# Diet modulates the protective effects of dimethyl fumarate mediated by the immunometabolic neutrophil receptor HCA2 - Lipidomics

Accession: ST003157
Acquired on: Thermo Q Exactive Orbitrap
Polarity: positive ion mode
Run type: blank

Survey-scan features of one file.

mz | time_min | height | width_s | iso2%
323.988 | 30.54 | 1.9e4 | 11 | -
510.924 | 30.54 | 1.7e4 | 11 | -
990.828 | 30.56 | 2.4e4 | 10 | -
779.854 | 30.56 | 1.9e4 | 14 | -
975.821 | 30.59 | 2.8e4 | 195 | -
828.894 | 30.59 | 2.3e4 | 49 | -
600.468 | 30.59 | 2.0e4 | 16 | -
1210.794 | 30.59 | 2.0e4 | 18 | -
1186.751 | 30.59 | 1.9e4 | 18 | -
632.586 | 30.59 | 1.8e4 | 27 | -
645.599 | 30.59 | 1.8e4 | 13 | -
1052.770 | 30.59 | 1.6e4 | 9 | -
545.869 | 30.61 | 1.7e4 | 8 | -
481.853 | 30.63 | 2.2e4 | 14 | -
1184.761 | 30.63 | 1.9e4 | 16 | -
1125.809 | 30.65 | 2.6e4 | 118 | -
1131.768 | 30.65 | 2.3e4 | 97 | -
750.875 | 30.67 | 3.4e4 | 67 | -
747.887 | 30.67 | 2.7e4 | 470 | -
1043.809 | 30.67 | 2.4e4 | 24 | -
705.694 | 30.67 | 2.3e4 | 25 | -
636.909 | 30.67 | 2.3e4 | 15 | -
551.548 | 30.67 | 2.2e4 | 25 | -
854.856 | 30.67 | 2.1e4 | 23 | -
399.347 | 30.67 | 2.0e4 | 9 | -
1139.822 | 30.67 | 1.7e4 | 6 | -
913.830 | 30.67 | 1.7e4 | 8 | -
1209.786 | 30.70 | 2.7e4 | 22 | -
935.861 | 30.70 | 2.5e4 | 29 | -
970.768 | 30.70 | 2.1e4 | 84 | -
1020.797 | 30.70 | 1.9e4 | 9 | -
884.827 | 30.72 | 2.4e4 | 16 | -
982.787 | 30.72 | 2.4e4 | 60 | -
1071.836 | 30.72 | 2.3e4 | 23 | -
910.897 | 30.72 | 2.3e4 | 26 | -
829.857 | 30.72 | 2.3e4 | 45 | -
898.844 | 30.72 | 2.2e4 | 12 | -
1050.777 | 30.72 | 1.8e4 | 12 | -
704.863 | 30.72 | 1.8e4 | 14 | -
1019.032 | 30.74 | 2.9e4 | 512 | -
1033.047 | 30.74 | 2.6e4 | 52 | -
1110.151 | 30.74 | 2.3e4 | 23 | -
1022.828 | 30.74 | 2.2e4 | 23 | -
436.898 | 30.74 | 2.0e4 | 44 | -
1166.214 | 30.74 | 1.8e4 | 30 | -
706.935 | 30.74 | 1.8e4 | 5 | -
845.848 | 30.74 | 1.7e4 | 18 | -
1396.754 | 30.76 | 2.4e4 | 25 | -
424.363 | 30.76 | 1.8e4 | 11 | -
922.840 | 30.76 | 1.8e4 | 29 | -
604.554 | 30.76 | 1.6e4 | 26 | -
998.026 | 30.78 | 2.2e4 | 75 | -
761.096 | 30.78 | 2.2e4 | 28 | -
774.798 | 30.78 | 1.8e4 | 24 | -
1098.806 | 30.78 | 1.8e4 | 13 | -
496.421 | 30.78 | 1.7e4 | 18 | -
721.652 | 30.81 | 2.8e4 | 633 | -
1038.755 | 30.81 | 2.6e4 | 51 | -
990.830 | 30.81 | 2.3e4 | 28 | -
595.584 | 30.81 | 2.2e4 | 93 | -
873.838 | 30.81 | 2.2e4 | 34 | -
1277.773 | 30.81 | 2.1e4 | 8 | -
696.823 | 30.81 | 2.1e4 | 26 | -
749.683 | 30.81 | 1.9e4 | 14 | -
709.874 | 30.81 | 1.8e4 | 11 | -
1195.248 | 30.81 | 1.4e4 | 7 | -
483.460 | 30.83 | 1.9e4 | 58 | -
579.479 | 30.83 | 1.7e4 | 10 | -
632.586 | 30.86 | 2.2e4 | 14 | -
762.722 | 30.86 | 1.9e4 | 10 | -
1087.825 | 30.88 | 3.1e4 | 196 | -
1332.753 | 30.88 | 3.0e4 | 19 | -
1034.819 | 30.88 | 2.5e4 | 23 | -
481.853 | 30.88 | 2.5e4 | 14 | -
713.847 | 30.88 | 2.0e4 | 12 | -
1111.791 | 30.88 | 1.7e4 | 10 | -
645.599 | 30.88 | 1.7e4 | 11 | -
1314.753 | 30.90 | 2.5e4 | 94 | -
706.726 | 30.90 | 2.3e4 | 65 | -
1104.746 | 30.90 | 2.1e4 | 10 | -
448.917 | 30.90 | 1.8e4 | 41 | -
981.779 | 30.93 | 2.4e4 | 26 | -
1236.735 | 30.93 | 2.1e4 | 22 | -
915.829 | 30.93 | 2.1e4 | 19 | -
954.754 | 30.93 | 2.0e4 | 29 | -
371.316 | 30.95 | 2.4e4 | 314 | -
709.826 | 30.95 | 2.1e4 | 28 | -
511.491 | 30.97 | 3.1e4 | 807 | -
994.817 | 30.97 | 3.1e4 | 673 | -
815.874 | 30.97 | 2.6e4 | 229 | -
675.879 | 30.97 | 2.2e4 | 60 | -
1139.821 | 30.97 | 1.8e4 | 12 | -
772.849 | 30.97 | 1.8e4 | 20 | -
829.083 | 31.00 | 2.4e4 | 55 | -
802.868 | 31.00 | 2.1e4 | 28 | -
723.841 | 31.00 | 1.9e4 | 42 | -
791.829 | 31.02 | 2.6e4 | 27 | -
1020.797 | 31.02 | 2.2e4 | 80 | -
964.870 | 31.02 | 1.8e4 | 7 | -
310.235 | 31.04 | 2.6e4 | 473 | -
340.158 | 31.04 | 2.2e4 | 31 | -
854.856 | 31.04 | 2.0e4 | 17 | -
1098.806 | 31.04 | 1.8e4 | 23 | -
952.812 | 31.06 | 2.7e4 | 224 | -
1209.785 | 31.06 | 2.6e4 | 18 | -
466.471 | 31.06 | 2.3e4 | 17 | -
494.502 | 31.06 | 2.1e4 | 41 | -
424.363 | 31.06 | 1.8e4 | 20 | -
969.995 | 31.06 | 1.7e4 | 11 | -
722.863 | 31.08 | 2.1e4 | 10 | -
589.536 | 31.08 | 2.0e4 | 20 | -
1115.778 | 31.08 | 1.9e4 | 5 | -
660.617 | 31.08 | 1.8e4 | 8 | -
363.310 | 31.08 | 1.6e4 | 16 | -
641.838 | 31.10 | 2.2e4 | 27 | -
886.768 | 31.10 | 2.1e4 | 15 | -
774.798 | 31.10 | 2.0e4 | 9 | -
551.548 | 31.10 | 2.0e4 | 16 | -
1396.755 | 31.10 | 1.9e4 | 12 | -
846.813 | 31.10 | 1.9e4 | 24 | -
749.682 | 31.10 | 1.8e4 | 18 | -
638.947 | 31.10 | 1.7e4 | 13 | -
433.366 | 31.12 | 2.8e4 | 400 | -
886.851 | 31.12 | 2.7e4 | 27 | -
764.810 | 31.12 | 2.4e4 | 43 | -
881.835 | 31.12 | 2.4e4 | 17 | -
825.695 | 31.12 | 2.2e4 | 18 | -
422.882 | 31.12 | 2.2e4 | 80 | -
301.141 | 31.12 | 2.0e4 | 23 | -
709.873 | 31.12 | 2.0e4 | 15 | -
1101.033 | 31.12 | 1.8e4 | 20 | -
858.839 | 31.15 | 2.5e4 | 143 | -
935.734 | 31.17 | 3.2e4 | 529 | -
824.769 | 31.17 | 2.5e4 | 56 | -
901.809 | 31.17 | 2.0e4 | 44 | -
676.864 | 31.17 | 1.9e4 | 10 | -
622.603 | 31.20 | 1.9e4 | 26 | -
935.863 | 31.22 | 2.6e4 | 19 | -
897.072 | 31.22 | 2.4e4 | 496 | -
828.894 | 31.22 | 2.3e4 | 31 | -
919.816 | 31.22 | 2.0e4 | 23 | -
978.886 | 31.22 | 1.6e4 | 8 | -
816.841 | 31.24 | 2.7e4 | 29 | -
884.825 | 31.24 | 2.1e4 | 45 | -
679.899 | 31.24 | 1.8e4 | 16 | -
1166.212 | 31.24 | 1.7e4 | 14 | -
1194.245 | 31.26 | 2.2e4 | 10 | -
546.832 | 31.26 | 2.1e4 | 24 | -
941.821 | 31.26 | 1.8e4 | 8 | -
941.964 | 31.29 | 2.0e4 | 18 | -
489.146 | 31.29 | 1.7e4 | 8 | -
569.942 | 31.31 | 3.1e4 | 73 | -
1222.995 | 31.31 | 2.0e4 | 11 | -
545.869 | 31.31 | 1.9e4 | 16 | -
481.853 | 31.33 | 2.7e4 | 5 | -
493.911 | 31.33 | 2.0e4 | 11 | -
1054.089 | 31.33 | 1.9e4 | 7 | -
1088.784 | 31.33 | 1.9e4 | 18 | -
431.350 | 31.35 | 4.2e4 | 827 | -
557.807 | 31.35 | 2.6e4 | 35 | -
930.777 | 31.35 | 2.1e4 | 15 | -
584.474 | 31.35 | 1.9e4 | 5 | -
721.579 | 31.35 | 1.8e4 | 20 | -
1222.275 | 31.38 | 2.2e4 | 18 | -
760.221 | 31.38 | 2.2e4 | 81 | -
1052.771 | 31.38 | 2.0e4 | 7 | -
699.832 | 31.38 | 1.7e4 | 14 | -
1250.753 | 31.40 | 3.8e4 | 793 | -
573.851 | 31.40 | 2.2e4 | 42 | -
1130.789 | 31.40 | 2.1e4 | 31 | -
1155.811 | 31.40 | 2.1e4 | 19 | -
632.585 | 31.40 | 2.0e4 | 19 | -
808.740 | 31.40 | 1.8e4 | 14 | -
660.617 | 31.40 | 1.7e4 | 7 | -
610.529 | 31.42 | 3.6e4 | 815 | -
1184.759 | 31.42 | 2.3e4 | 26 | -
905.835 | 31.42 | 2.2e4 | 14 | -
509.958 | 31.42 | 2.2e4 | 17 | -
802.827 | 31.42 | 1.9e4 | 9 | -
507.515 | 31.42 | 1.9e4 | 22 | -
727.863 | 31.42 | 1.9e4 | 15 | -
762.721 | 31.42 | 1.9e4 | 11 | -
507.459 | 31.42 | 1.7e4 | 12 | -
708.511 | 31.44 | 2.4e4 | 63 | -
466.471 | 31.44 | 2.2e4 | 37 | -
715.677 | 31.44 | 2.2e4 | 14 | -
896.882 | 31.44 | 2.0e4 | 26 | -
537.953 | 31.44 | 1.8e4 | 26 | -
749.682 | 31.44 | 1.8e4 | 11 | -
508.867 | 31.44 | 1.8e4 | 10 | -
713.848 | 31.46 | 2.4e4 | 37 | -
566.540 | 31.46 | 2.2e4 | 49 | -
643.529 | 31.46 | 2.0e4 | 8 | -
1047.793 | 31.49 | 2.6e4 | 22 | -
832.797 | 31.49 | 2.4e4 | 72 | -
483.479 | 31.49 | 2.4e4 | 102 | -
935.864 | 31.49 | 2.2e4 | 42 | -
722.864 | 31.49 | 2.0e4 | 20 | -
1194.244 | 31.49 | 1.9e4 | 26 | -
910.897 | 31.51 | 2.1e4 | 6 | -
1332.753 | 31.51 | 1.9e4 | 30 | -
705.694 | 31.51 | 1.7e4 | 34 | -
1100.760 | 31.54 | 4.6e4 | 479 | -
638.560 | 31.54 | 2.7e4 | 464 | -
964.870 | 31.54 | 2.3e4 | 8 | -
436.898 | 31.54 | 2.1e4 | 10 | -
589.536 | 31.54 | 2.0e4 | 22 | -
774.922 | 31.54 | 1.8e4 | 23 | -
930.779 | 31.56 | 2.4e4 | 11 | -
614.484 | 31.56 | 2.1e4 | 61 | -
604.555 | 31.56 | 1.9e4 | 34 | -
1210.793 | 31.56 | 1.8e4 | 11 | -
1101.034 | 31.58 | 2.6e4 | 42 | -
1318.740 | 31.58 | 2.5e4 | 41 | -
1033.046 | 31.58 | 2.3e4 | 95 | -
709.826 | 31.58 | 2.3e4 | 80 | -
948.814 | 31.58 | 2.1e4 | 11 | -
546.832 | 31.58 | 2.0e4 | 10 | -
825.696 | 31.58 | 1.5e4 | 11 | -
966.830 | 31.60 | 2.1e4 | 8 | -
816.841 | 31.60 | 2.0e4 | 14 | -
483.459 | 31.60 | 1.9e4 | 19 | -
806.841 | 31.62 | 1.8e4 | 11 | -
774.799 | 31.62 | 1.6e4 | 12 | -
922.759 | 31.65 | 2.9e4 | 505 | -
1222.274 | 31.65 | 2.0e4 | 8 | -
1183.764 | 31.65 | 2.0e4 | 8 | -
761.095 | 31.65 | 1.9e4 | 18 | -
383.331 | 31.65 | 1.6e4 | 14 | -
482.406 | 31.67 | 2.2e4 | 38 | -
469.329 | 31.67 | 2.1e4 | 13 | -
787.842 | 31.70 | 5.3e4 | 855 | -
829.856 | 31.70 | 3.1e4 | 103 | -
1342.783 | 31.72 | 2.3e4 | 77 | -
915.828 | 31.72 | 2.3e4 | 60 | -
857.889 | 31.72 | 2.0e4 | 16 | -
790.852 | 31.72 | 2.0e4 | 38 | -
910.897 | 31.74 | 1.9e4 | 13 | -
879.741 | 31.74 | 1.8e4 | 18 | -
537.952 | 31.74 | 1.8e4 | 11 | -
1038.755 | 31.76 | 2.1e4 | 21 | -
1195.770 | 31.76 | 2.0e4 | 15 | -
448.916 | 31.76 | 1.9e4 | 49 | -
679.899 | 31.76 | 1.8e4 | 16 | -
1118.762 | 31.76 | 1.8e4 | 19 | -
1396.760 | 31.79 | 2.4e4 | 12 | -
607.510 | 31.79 | 2.2e4 | 36 | -
885.918 | 31.79 | 1.7e4 | 11 | -
830.809 | 31.81 | 3.4e4 | 795 | -
881.835 | 31.81 | 2.6e4 | 37 | -
340.158 | 31.81 | 2.1e4 | 35 | -
860.900 | 31.81 | 2.0e4 | 8 | -
301.141 | 31.81 | 2.0e4 | 16 | -
749.682 | 31.81 | 1.7e4 | 19 | -
900.788 | 31.83 | 2.7e4 | 50 | -
907.833 | 31.83 | 2.7e4 | 127 | -
822.754 | 31.83 | 2.7e4 | 159 | -
614.819 | 31.83 | 2.4e4 | 50 | -
948.816 | 31.83 | 2.3e4 | 28 | -
886.769 | 31.83 | 2.1e4 | 23 | -
723.841 | 31.83 | 2.0e4 | 19 | -
1034.771 | 31.83 | 1.8e4 | 24 | -
982.786 | 31.85 | 2.7e4 | 26 | -
878.816 | 31.85 | 2.6e4 | 22 | -
978.885 | 31.85 | 1.7e4 | 13 | -
545.869 | 31.87 | 2.5e4 | 18 | -
509.957 | 31.87 | 2.5e4 | 7 | -
981.777 | 31.87 | 2.4e4 | 34 | -
569.942 | 31.87 | 2.2e4 | 33 | -
323.988 | 31.90 | 2.2e4 | 14 | -
696.822 | 31.92 | 2.4e4 | 12 | -
677.663 | 31.94 | 2.8e4 | 228 | -
407.334 | 31.94 | 2.6e4 | 669 | -
954.754 | 31.94 | 2.5e4 | 53 | -
1003.848 | 31.94 | 2.4e4 | 15 | -
1104.745 | 31.94 | 2.3e4 | 29 | -
591.590 | 31.94 | 2.3e4 | 146 | -
579.478 | 31.94 | 1.9e4 | 30 | -
934.807 | 31.94 | 1.9e4 | 19 | -
1318.740 | 31.97 | 2.5e4 | 17 | -
884.824 | 31.97 | 2.5e4 | 19 | -
970.767 | 31.97 | 2.5e4 | 44 | -
632.585 | 31.97 | 2.3e4 | 27 | -
1131.767 | 31.97 | 2.3e4 | 34 | -
507.515 | 31.97 | 2.3e4 | 28 | -
1155.812 | 31.97 | 2.3e4 | 35 | -
589.536 | 31.97 | 2.3e4 | 22 | -
617.567 | 31.97 | 2.2e4 | 62 | -
802.868 | 31.97 | 2.2e4 | 49 | -
980.800 | 31.99 | 4.7e4 | 797 | -
508.867 | 31.99 | 2.4e4 | 11 | -
510.924 | 31.99 | 2.3e4 | 15 | -
513.843 | 31.99 | 2.3e4 | 10 | -
682.808 | 31.99 | 2.2e4 | 38 | -
559.885 | 31.99 | 2.0e4 | 16 | -
727.861 | 31.99 | 1.9e4 | 13 | -
829.725 | 31.99 | 1.8e4 | 10 | -
481.889 | 32.02 | 2.9e4 | 76 | -
1050.774 | 32.02 | 2.2e4 | 26 | -
811.853 | 32.02 | 1.9e4 | 34 | -
584.473 | 32.02 | 1.8e4 | 14 | -
764.810 | 32.04 | 2.4e4 | 46 | -
676.864 | 32.04 | 1.9e4 | 40 | -
622.603 | 32.04 | 1.9e4 | 15 | -
901.809 | 32.06 | 2.7e4 | 39 | -
983.819 | 32.06 | 2.1e4 | 11 | -
1047.791 | 32.06 | 1.9e4 | 8 | -
462.503 | 32.06 | 1.7e4 | 8 | -
824.769 | 32.08 | 2.2e4 | 75 | -
1022.826 | 32.08 | 2.2e4 | 21 | -
1198.777 | 32.08 | 2.1e4 | 14 | -
910.897 | 32.08 | 1.9e4 | 15 | -
641.838 | 32.10 | 2.1e4 | 9 | -
1193.791 | 32.13 | 2.5e4 | 12 | -
909.784 | 32.13 | 2.5e4 | 78 | -
896.881 | 32.13 | 2.4e4 | 90 | -
576.523 | 32.13 | 2.2e4 | 186 | -
1071.835 | 32.15 | 2.5e4 | 48 | -
675.879 | 32.15 | 2.4e4 | 18 | -
919.815 | 32.15 | 2.3e4 | 8 | -
466.471 | 32.15 | 2.3e4 | 20 | -
628.375 | 32.15 | 2.1e4 | 92 | -
1145.784 | 32.15 | 2.0e4 | 20 | -
898.843 | 32.15 | 1.9e4 | 8 | -
469.329 | 32.17 | 1.9e4 | 23 | -
482.406 | 32.19 | 1.9e4 | 23 | -
1263.757 | 32.19 | 1.8e4 | 12 | -
998.027 | 32.19 | 1.7e4 | 9 | -
709.873 | 32.21 | 2.3e4 | 18 | -
743.708 | 32.21 | 1.8e4 | 13 | -
507.926 | 32.23 | 3.0e4 | 40 | -
496.908 | 32.23 | 2.4e4 | 11 | -
715.677 | 32.23 | 2.2e4 | 70 | -
727.864 | 32.23 | 1.8e4 | 12 | -
708.511 | 32.26 | 2.3e4 | 72 | -
436.898 | 32.26 | 2.1e4 | 19 | -
579.579 | 32.26 | 2.0e4 | 49 | -
913.788 | 32.26 | 1.8e4 | 9 | -
555.926 | 32.28 | 4.4e4 | 168 | -
481.889 | 32.28 | 4.0e4 | 18 | -
509.957 | 32.28 | 3.1e4 | 14 | -
481.853 | 32.28 | 2.7e4 | 11 | -
510.923 | 32.28 | 2.7e4 | 13 | -
323.988 | 32.28 | 2.4e4 | 46 | -
526.432 | 32.28 | 2.4e4 | 123 | -
537.953 | 32.28 | 2.0e4 | 11 | -
614.484 | 32.28 | 2.0e4 | 35 | -
559.885 | 32.28 | 2.0e4 | 14 | -
541.910 | 32.28 | 1.9e4 | 22 | -
551.969 | 32.28 | 1.9e4 | 6 | -
713.883 | 32.28 | 1.8e4 | 11 | -
645.860 | 32.30 | 2.3e4 | 12 | -
551.547 | 32.30 | 2.2e4 | 118 | -
704.862 | 32.30 | 1.9e4 | 15 | -
936.737 | 32.30 | 1.9e4 | 11 | -
462.504 | 32.30 | 1.8e4 | 11 | -
486.918 | 32.33 | 2.4e4 | 18 | -
1118.761 | 32.33 | 1.9e4 | 10 | -
705.694 | 32.33 | 1.8e4 | 16 | -
666.684 | 32.33 | 1.8e4 | 56 | -
1102.758 | 32.35 | 1.7e4 | 12 | -
922.839 | 32.37 | 2.6e4 | 19 | -
860.899 | 32.37 | 1.8e4 | 11 | -
494.851 | 32.37 | 1.6e4 | 11 | -
507.515 | 32.40 | 2.1e4 | 38 | -
802.828 | 32.40 | 1.9e4 | 20 | -
622.603 | 32.40 | 1.8e4 | 14 | -
911.814 | 32.42 | 2.6e4 | 30 | -
1098.808 | 32.42 | 2.5e4 | 30 | -
1139.818 | 32.42 | 2.0e4 | 29 | -
924.771 | 32.42 | 1.7e4 | 6 | -
635.641 | 32.42 | 1.5e4 | 10 | -
805.841 | 32.44 | 2.8e4 | 209 | -
1125.801 | 32.44 | 2.7e4 | 14 | -
1332.752 | 32.44 | 2.4e4 | 57 | -
790.852 | 32.44 | 2.1e4 | 30 | -
1115.778 | 32.44 | 2.0e4 | 18 | -
845.849 | 32.44 | 2.0e4 | 11 | -
913.789 | 32.44 | 1.9e4 | 15 | -
1009.808 | 32.44 | 1.8e4 | 8 | -
1077.796 | 32.44 | 1.6e4 | 8 | -
883.863 | 32.47 | 4.3e4 | 792 | -
445.933 | 32.47 | 2.9e4 | 787 | -
692.919 | 32.47 | 2.6e4 | 292 | -
1236.735 | 32.47 | 2.5e4 | 26 | -
431.917 | 32.47 | 2.2e4 | 115 | -
969.994 | 32.47 | 2.0e4 | 22 | -
954.755 | 32.49 | 2.3e4 | 16 | -
1043.807 | 32.49 | 2.3e4 | 13 | -
900.781 | 32.49 | 2.2e4 | 7 | -
1184.761 | 32.49 | 2.2e4 | 22 | -
690.880 | 32.49 | 2.1e4 | 78 | -
948.814 | 32.49 | 1.8e4 | 8 | -
655.853 | 32.49 | 1.8e4 | 12 | -
1209.783 | 32.51 | 3.2e4 | 73 | -
1127.781 | 32.51 | 3.1e4 | 331 | -
816.842 | 32.51 | 2.8e4 | 15 | -
614.819 | 32.51 | 2.1e4 | 35 | -
930.778 | 32.51 | 2.1e4 | 49 | -
1036.759 | 32.53 | 3.2e4 | 200 | -
